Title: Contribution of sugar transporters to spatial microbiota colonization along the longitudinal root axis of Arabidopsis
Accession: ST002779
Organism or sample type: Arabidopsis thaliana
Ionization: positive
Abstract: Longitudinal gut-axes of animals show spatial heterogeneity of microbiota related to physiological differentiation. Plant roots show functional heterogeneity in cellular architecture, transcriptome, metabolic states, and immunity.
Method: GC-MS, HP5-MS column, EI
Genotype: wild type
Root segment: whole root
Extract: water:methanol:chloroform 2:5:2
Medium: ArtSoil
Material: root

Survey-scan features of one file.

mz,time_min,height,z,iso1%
355.082,18.52,3.7e3,1,34
208.041,18.52,3.3e3,-,-
204.106,18.53,2.2e4,1,23
361.180,18.53,1.0e4,1,30
191.097,18.53,3.2e3,-,-
217.110,18.53,8.5e3,1,26
129.075,18.53,2.9e3,-,-
217.105,18.56,4.7e3,-,-
78.033,18.56,4.5e3,-,-
430.192,18.65,9.0e3,1,37
360.160,18.65,5.4e3,1,39
520.244,18.65,4.4e3,1,47
217.107,18.65,6.8e3,-,-
401.188,18.65,3.0e3,-,-
315.114,18.70,2.8e3,-,-
165.133,18.77,5.6e3,1,18
78.034,18.81,5.1e3,-,-
189.083,18.84,2.9e3,-,-
275.158,18.84,5.0e3,1,24
191.097,18.84,4.4e3,1,22
169.074,18.84,4.3e3,-,-
271.127,18.84,3.9e3,-,-
320.176,18.84,3.7e3,-,-
243.130,18.84,3.4e3,-,-
129.075,18.84,3.3e3,-,-
133.020,18.84,2.7e3,-,-
217.112,18.84,1.2e4,-,-
166.074,18.85,4.6e3,1,17
78.038,18.88,6.2e3,-,-
204.107,18.89,1.3e4,-,-
450.200,18.90,5.9e3,1,40
302.139,18.90,3.3e3,-,-
69.072,18.92,4.7e3,-,-
205.112,18.92,4.6e3,-,-
83.088,18.92,4.5e3,-,-
401.397,18.92,4.1e3,1,28
111.120,18.92,3.1e3,1,12
117.075,18.92,2.9e3,-,-
97.104,18.92,5.6e3,1,12
157.074,18.92,5.0e3,1,18
273.141,18.92,4.2e3,-,-
93.040,18.92,3.8e3,-,-
363.194,18.92,3.7e3,-,-
401.394,18.92,3.6e3,1,32
89.045,18.92,3.5e3,1,10
319.168,18.92,3.1e3,1,31
78.037,18.94,7.0e3,-,-
84.084,18.99,2.1e4,1,7
191.098,18.99,1.3e4,1,20
319.169,18.99,1.1e4,1,34
189.083,18.99,1.0e4,1,23
103.060,18.99,9.9e3,-,-
100.079,18.99,8.1e3,-,-
331.168,18.99,8.0e3,-,-
289.162,18.99,6.1e3,-,-
184.085,18.99,5.5e3,-,-
143.059,18.99,4.9e3,-,-
220.106,18.99,4.8e3,-,-
245.117,18.99,4.6e3,-,-
244.131,18.99,4.1e3,-,-
332.173,18.99,3.4e3,-,-
156.123,18.99,3.2e3,-,-
201.118,18.99,3.2e3,-,-
333.164,18.99,2.7e3,-,-
230.124,18.99,2.7e3,-,-
169.074,18.99,2.4e4,1,14
204.107,18.99,2.2e4,-,-
243.131,18.99,2.0e4,-,-
271.127,18.99,1.7e4,1,23
129.075,18.99,1.6e4,-,-
129.041,18.99,1.1e4,-,-
200.117,18.99,9.4e3,-,-
117.041,18.99,7.9e3,1,12
205.111,18.99,7.9e3,-,-
133.019,18.99,7.2e3,-,-
82.068,18.99,6.5e3,-,-
133.050,18.99,6.0e3,-,-
157.074,18.99,5.9e3,-,-
305.152,18.99,5.9e3,-,-
229.116,18.99,5.0e3,-,-
143.057,18.99,4.5e3,-,-
103.023,18.99,3.5e3,-,-
231.105,18.99,3.4e3,-,-
89.044,18.99,3.1e3,-,-
110.064,18.99,3.1e3,-,-
81.036,18.99,2.9e3,-,-
131.040,18.99,8.4e3,-,-
327.983,19.00,3.0e3,-,-
401.001,19.01,1.2e4,1,39
267.011,19.01,1.2e4,1,25
369.135,19.01,9.2e3,-,-
325.001,19.01,7.4e3,-,-
265.035,19.01,6.0e3,1,25
299.080,19.01,3.0e3,-,-
295.113,19.01,1.9e4,1,30
415.052,19.01,1.4e4,1,43
326.985,19.01,9.3e3,-,-
577.146,19.01,8.0e3,1,58
399.021,19.01,5.2e3,1,41
475.023,19.01,4.4e3,1,44
